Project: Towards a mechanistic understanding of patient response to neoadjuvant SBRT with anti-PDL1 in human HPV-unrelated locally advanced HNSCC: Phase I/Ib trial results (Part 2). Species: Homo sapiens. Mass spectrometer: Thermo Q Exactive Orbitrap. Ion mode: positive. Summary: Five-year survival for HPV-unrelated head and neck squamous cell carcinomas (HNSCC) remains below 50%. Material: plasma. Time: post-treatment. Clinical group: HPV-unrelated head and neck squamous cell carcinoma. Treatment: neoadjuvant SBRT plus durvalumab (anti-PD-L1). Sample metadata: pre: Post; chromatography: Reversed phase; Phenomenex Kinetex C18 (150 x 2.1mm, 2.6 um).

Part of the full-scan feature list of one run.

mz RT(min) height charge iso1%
493.181 0.69 6.3e5 - -
189.123 0.69 5.8e5 - -
87.093 0.69 5.6e5 - -
314.123 0.69 5.4e5 - -
152.071 0.69 2.9e7 1 7
345.129 0.69 2.1e7 1 15
699.865 0.69 2.0e7 1 19
166.086 0.69 1.8e7 1 8
120.081 0.69 1.0e7 1 9
144.982 0.69 9.5e6 1 6
328.102 0.69 9.3e6 1 15
136.076 0.69 8.3e6 1 7
165.055 0.69 6.2e6 1 9
188.070 0.69 5.8e6 1 12
745.871 0.69 3.9e6 1 19
256.042 0.69 3.5e6 1 10
441.978 0.69 2.4e6 - -
98.984 0.69 2.0e6 - -
795.850 0.69 1.7e6 1 21
375.139 0.69 1.6e6 1 22
440.980 0.69 1.5e6 - -
241.031 0.69 1.1e6 - -
402.087 0.69 1.1e6 - -
437.972 0.69 1.0e6 - -
409.019 0.69 1.0e6 1 17
119.049 0.69 9.9e5 - -
186.113 0.69 9.3e5 - -
308.021 0.69 8.8e5 - -
209.092 0.69 7.7e5 - -
442.975 0.69 7.0e5 - -
126.022 0.69 6.7e5 - -
372.066 0.69 6.7e5 - -
615.034 0.69 6.6e5 - -
248.149 0.69 5.7e5 - -
163.054 0.69 5.6e5 - -
212.007 0.69 5.4e5 - -
172.133 0.70 1.9e7 1 9
731.855 0.70 5.4e6 1 16
205.097 0.70 4.2e6 1 10
729.839 0.70 2.9e6 1 21
154.123 0.70 2.5e6 1 9
232.027 0.70 1.3e6 - -
779.855 0.70 9.7e5 1 31
727.835 0.70 9.6e5 - -
111.020 0.70 8.1e5 - -
438.979 0.70 8.0e5 - -
828.785 0.70 7.4e6 1 20
760.845 0.70 1.3e6 - -
290.978 0.70 1.3e6 - -
703.824 0.70 8.3e5 1 19
636.758 0.71 2.6e7 1 12
785.902 0.71 2.2e6 1 20
850.767 0.71 2.0e6 1 19
652.732 0.71 1.2e6 - -
203.052 0.72 2.2e6 1 6
258.980 0.72 9.8e5 1 6
102.034 0.72 6.2e5 - -
658.740 0.73 1.7e6 1 11
80.948 0.73 1.2e6 - -
674.808 0.73 1.4e6 1 15
170.096 0.74 8.8e5 - -
614.776 0.75 1.5e7 1 11
646.802 0.75 5.7e6 1 14
674.834 0.75 1.1e6 1 17
631.802 0.75 1.4e8 1 12
83.060 0.75 1.9e7 1 4
84.081 0.75 1.6e7 1 5
360.967 0.75 1.5e7 1 11
233.055 0.75 2.0e6 1 11
146.027 0.75 8.2e5 - -
712.752 0.75 6.1e5 1 14
318.956 0.75 5.4e5 - -
74.060 0.76 5.6e6 1 3
175.955 0.78 7.2e5 - -
137.046 0.79 8.8e5 1 7
88.076 0.80 8.1e5 - -
182.029 0.82 7.9e5 1 5
204.123 0.85 9.9e5 - -
169.036 0.85 8.6e5 - -
137.046 0.87 1.2e6 1 7
210.061 0.88 5.9e7 1 7
193.034 0.88 1.2e7 1 6
129.018 0.88 8.7e6 1 5
175.024 0.88 8.4e6 1 6
147.029 0.88 8.0e6 1 5
139.003 0.88 5.0e6 1 5
407.043 0.88 2.1e6 1 13
157.013 0.88 1.9e6 1 7
111.008 0.88 1.1e6 1 4
150.058 0.88 6.8e5 - -
659.834 0.88 5.3e6 1 14
441.978 0.88 3.9e6 - -
437.972 0.88 3.4e6 1 33
182.081 0.88 3.4e6 1 9
440.980 0.88 2.9e6 - -
136.076 0.88 1.2e6 1 6
442.976 0.88 1.1e6 1 20
409.019 0.88 9.9e5 1 12
428.977 0.88 9.5e5 1 21
795.850 0.88 7.4e5 1 27
165.055 0.88 7.2e5 1 11
293.097 0.88 6.7e5 1 12
505.906 0.88 6.1e5 - -
287.980 0.90 6.0e5 - -
290.978 0.92 1.9e6 - -
745.871 0.92 1.6e6 1 19
289.980 0.92 1.3e6 - -
242.982 0.94 2.1e6 - -
132.102 0.98 5.3e6 - -
102.091 1.04 2.0e6 1 5
85.076 1.04 5.5e5 - -
153.066 1.08 1.2e6 1 6
175.955 1.08 9.8e5 - -
80.049 1.12 3.1e6 - -
82.065 1.18 1.1e6 - -
100.011 1.18 2.7e6 - -
115.964 1.18 7.0e5 - -
100.510 1.18 6.4e5 - -
99.512 1.19 1.6e6 1 10
224.076 1.19 5.4e5 1 8
116.962 1.22 1.0e6 - -
144.957 1.23 7.6e5 - -
143.040 1.24 6.8e5 - -
328.102 1.31 9.9e5 1 15
152.071 1.31 3.3e6 1 8
345.129 1.31 3.2e6 1 14
98.512 1.41 9.6e5 - -
158.961 1.41 8.0e5 - -
139.982 1.42 1.8e6 - -
113.964 1.42 1.0e6 - -
162.967 1.42 5.7e5 - -
102.091 1.48 1.6e6 - -
100.076 1.49 7.8e5 - -
166.086 1.52 2.9e6 1 9
120.081 1.52 1.4e6 1 8
360.967 1.59 2.2e6 1 11
631.802 1.60 4.0e7 1 13
636.758 1.60 1.5e6 1 13
614.776 1.61 2.7e6 1 13
505.906 1.62 1.9e6 1 12
87.080 1.62 2.3e6 - -
105.091 1.62 9.4e5 - -
102.128 1.69 1.2e6 1 5
149.023 1.70 9.1e5 - -
182.081 1.72 2.3e6 1 9
375.139 1.72 2.0e6 1 16
121.966 1.72 4.8e6 - -
103.955 1.72 4.7e6 - -
123.964 1.72 2.4e6 - -
105.954 1.72 2.0e6 - -
153.139 1.72 7.2e5 - -
144.982 1.73 9.6e7 1 4
232.027 1.73 4.4e6 1 7
185.983 1.73 4.2e6 1 4
185.128 1.73 2.8e6 1 10
140.986 1.73 2.6e6 - -
184.985 1.73 2.3e6 - -
182.985 1.73 1.5e6 1 5
163.133 1.73 1.4e6 1 7
135.101 1.73 1.2e6 1 6
189.980 1.73 1.2e6 - -
232.154 1.73 9.3e5 - -
186.981 1.73 8.1e5 - -
117.091 1.73 7.2e5 - -
145.979 1.73 6.4e5 - -
167.998 1.73 6.2e5 - -
223.988 1.73 6.0e5 - -
191.978 1.73 5.8e5 - -
249.054 1.73 5.7e5 - -
141.994 1.73 5.5e5 - -
334.164 1.73 5.5e5 - -
785.902 1.73 3.0e6 1 24
239.148 1.73 1.3e6 - -
157.083 1.73 1.1e6 1 8
195.993 1.73 5.8e5 - -
172.133 1.74 2.0e8 1 10
188.070 1.74 3.8e7 1 11
205.097 1.74 3.3e7 1 11
154.123 1.74 2.7e7 1 8
137.096 1.74 2.8e6 - -
146.060 1.74 1.8e6 1 8
180.065 1.74 1.5e6 - -
373.124 1.74 1.1e6 - -
159.092 1.74 9.9e5 - -
144.081 1.74 8.8e5 - -
119.085 1.74 8.6e5 - -
203.620 1.74 8.2e5 2 27
155.107 1.74 8.2e5 - -
253.128 1.74 7.9e5 - -
118.065 1.74 6.5e5 - -
261.144 1.74 6.2e5 - -
194.115 1.74 6.0e5 - -
270.154 1.74 5.8e5 - -
132.081 1.74 5.7e5 - -
227.079 1.74 5.7e5 - -
262.037 1.74 5.7e5 - -
139.988 1.74 4.2e6 1 5
300.201 1.74 2.5e6 1 14
314.180 1.74 2.3e6 1 13
245.009 1.74 1.8e6 1 6
179.118 1.74 1.5e6 - -
244.011 1.74 1.4e6 - -
283.175 1.74 1.3e6 - -
285.037 1.74 1.0e6 - -
275.142 1.74 9.6e5 - -
216.981 1.74 8.6e5 - -
279.159 1.74 8.5e5 - -
209.138 1.74 7.9e5 - -
622.291 1.74 7.6e5 - -
608.311 1.74 7.1e5 - -
122.096 1.74 6.9e5 - -
286.035 1.74 6.9e5 - -
242.010 1.74 6.3e5 - -
297.154 1.74 6.3e5 - -
129.055 1.74 6.1e5 - -
174.957 1.74 5.8e5 - -
152.071 1.75 3.0e7 1 8
344.228 1.75 6.4e6 1 15
358.207 1.75 3.5e6 1 14
313.085 1.75 1.6e6 - -
328.160 1.75 1.2e6 - -
338.149 1.75 1.2e6 - -
327.201 1.75 8.6e5 - -
253.164 1.75 7.3e5 - -
246.170 1.75 6.9e5 - -
207.149 1.75 6.2e6 1 12
388.253 1.75 6.0e6 1 18
402.233 1.75 3.0e6 1 16
372.186 1.75 1.4e6 1 14
80.049 1.76 4.7e6 1 5
432.280 1.76 3.6e6 1 21
130.159 1.76 3.1e6 - -
476.306 1.76 2.9e6 - -
446.259 1.76 1.7e6 1 19
416.212 1.76 1.0e6 1 21
79.042 1.76 6.0e5 - -
82.065 1.76 2.2e6 - -
160.133 1.76 1.3e6 - -
520.332 1.76 1.2e6 - -
490.285 1.76 9.9e5 - -
84.081 1.77 4.5e7 1 6
235.180 1.77 1.7e7 1 14
265.118 1.78 2.7e6 1 16
129.102 1.78 1.4e6 - -
251.175 1.78 7.1e5 - -
187.096 1.79 1.1e8 1 9
227.089 1.79 2.3e7 1 9
205.107 1.79 1.6e7 1 9
170.117 1.79 4.6e6 1 9
129.055 1.79 2.8e6 - -
222.133 1.79 2.7e6 1 11
188.128 1.79 2.2e6 1 10
101.060 1.79 2.0e6 - -
111.044 1.79 1.7e6 - -
142.123 1.79 1.6e6 - -
465.126 1.79 1.4e6 - -
466.124 1.79 1.2e6 1 39
147.065 1.79 1.1e6 - -
210.110 1.79 8.6e5 - -
124.112 1.79 6.2e5 - -
139.075 1.79 1.9e6 - -
303.050 1.79 1.8e6 - -
302.053 1.79 1.8e6 - -
431.188 1.79 6.9e5 - -
304.047 1.79 6.0e5 - -
286.201 1.80 3.7e6 1 16
218.211 1.80 1.1e6 - -
180.065 1.80 7.5e5 - -
341.243 1.81 1.6e6 1 37
185.983 1.81 2.4e6 1 5
135.084 1.81 1.0e6 - -
199.144 1.81 1.0e6 - -
91.006 1.81 7.0e5 - -
114.091 1.82 2.5e7 1 7
111.020 1.82 9.6e6 1 7
111.519 1.82 8.9e6 1 3
157.988 1.82 3.1e6 - -
156.991 1.82 2.5e6 1 5
154.990 1.82 2.1e6 1 4
310.201 1.82 1.9e6 1 19
199.015 1.82 1.8e6 1 6
184.985 1.82 1.4e6 - -
288.216 1.82 1.3e6 1 18
181.014 1.82 1.3e6 - -
216.981 1.82 7.1e5 - -
90.507 1.82 5.6e5 - -
167.085 1.82 5.6e5 - -
172.133 1.82 1.7e7 1 9
112.018 1.82 4.1e6 - -
194.115 1.82 3.6e6 1 9
110.020 1.82 3.0e6 - -
155.107 1.82 2.4e6 1 7
109.101 1.82 1.1e6 - -
173.117 1.82 1.1e6 1 9
217.191 1.82 6.5e5 - -
245.138 1.83 3.6e6 1 11
285.130 1.84 4.0e6 1 12
280.175 1.84 6.6e5 - -
308.206 1.84 5.5e5 - -
128.107 1.84 5.9e6 1 7
263.148 1.84 2.3e6 1 14
213.196 1.85 1.5e6 1 12
325.248 1.85 1.2e6 1 23
246.242 1.85 1.0e6 1 15
177.091 1.85 7.9e5 - -
103.955 1.85 6.7e5 - -
331.081 1.85 2.3e6 - -
330.084 1.85 2.2e6 - -
314.232 1.85 1.0e6 1 23
332.079 1.85 7.3e5 1 17
328.084 1.85 7.2e5 - -
84.057 1.85 6.3e5 - -
509.232 1.85 6.1e5 1 28
278.196 1.85 5.8e5 1 18
215.128 1.86 1.6e8 1 12
233.138 1.86 1.1e8 1 12
255.120 1.86 7.1e7 1 11
250.164 1.86 2.2e7 1 11
129.054 1.86 1.3e7 1 6
147.065 1.86 9.3e6 1 5
197.117 1.86 8.4e6 1 11
101.060 1.86 7.4e6 1 6
111.044 1.86 5.8e6 1 6
487.251 1.86 5.7e6 1 27
521.188 1.86 3.8e6 - -
522.187 1.86 3.5e6 1 44
256.154 1.86 2.0e6 1 15
519.188 1.86 1.4e6 1 27
179.107 1.86 1.2e6 1 11
239.146 1.86 1.2e6 1 14
105.091 1.86 1.1e6 - -
271.094 1.86 8.8e5 1 13
69.070 1.86 7.3e5 - -
87.080 1.86 6.6e5 - -
465.269 1.86 6.3e5 - -
328.060 1.86 6.0e5 1 21
350.180 1.87 1.9e7 1 15
187.096 1.87 1.4e7 1 10
355.136 1.87 1.0e7 1 15
333.154 1.87 4.4e6 1 17
153.091 1.87 8.6e5 - -
83.060 1.88 1.2e8 - -
316.248 1.88 2.4e6 1 20
84.057 1.88 8.6e5 1 6
114.073 1.88 7.5e5 - -
182.985 1.88 6.8e5 - -
90.507 1.88 5.4e5 - -
253.119 1.88 1.9e7 1 10
167.047 1.88 3.7e6 1 6
103.955 1.88 3.6e6 - -
131.533 1.88 2.3e6 - -
185.983 1.88 1.9e6 1 5
275.101 1.88 1.6e6 1 12
298.177 1.88 1.2e6 1 14
184.985 1.88 1.1e6 - -
132.531 1.88 8.9e5 - -
216.981 1.88 7.1e5 - -
98.984 1.88 6.9e5 - -
296.212 1.88 6.2e5 - -
109.522 1.88 5.9e5 - -
229.143 1.89 6.2e5 1 14
496.339 1.91 2.8e7 1 26
408.222 1.91 1.4e7 1 19
413.177 1.91 7.9e6 1 20
274.273 1.91 7.0e6 1 16
373.185 1.91 6.0e6 1 19
84.064 1.91 5.8e6 1 2
241.227 1.91 2.7e6 1 16
436.253 1.91 1.5e6 1 18
391.195 1.91 1.4e6 1 17
273.169 1.91 1.4e6 1 15
524.370 1.91 1.3e6 1 27
163.133 1.91 1.1e6 1 9
97.076 1.91 1.0e6 - -
342.263 1.91 8.5e5 1 24
518.321 1.91 7.6e5 1 19
245.138 1.91 6.4e5 - -
297.645 1.91 6.2e5 2 27
378.211 1.93 2.2e7 1 19
361.185 1.93 2.0e7 1 18
383.167 1.93 9.2e6 1 19
215.127 1.93 8.9e6 1 11
343.175 1.93 3.4e6 1 19
406.243 1.93 6.3e5 1 29
418.102 1.93 6.0e5 - -
417.105 1.93 5.5e5 - -
324.243 1.93 1.9e6 1 24
103.955 1.94 7.3e6 1 2
358.227 1.94 1.5e6 1 25
144.982 1.94 1.9e8 1 4
145.979 1.94 1.3e6 - -
230.247 1.94 9.5e5 1 15
522.354 1.95 4.4e6 1 31
84.057 1.95 6.9e5 - -
703.574 1.95 1.9e6 1 43
169.086 1.95 1.0e6 1 8
784.584 1.95 7.3e5 1 44
370.294 1.95 6.3e5 1 14
239.117 1.95 6.2e5 1 14
436.253 1.97 1.5e7 1 22
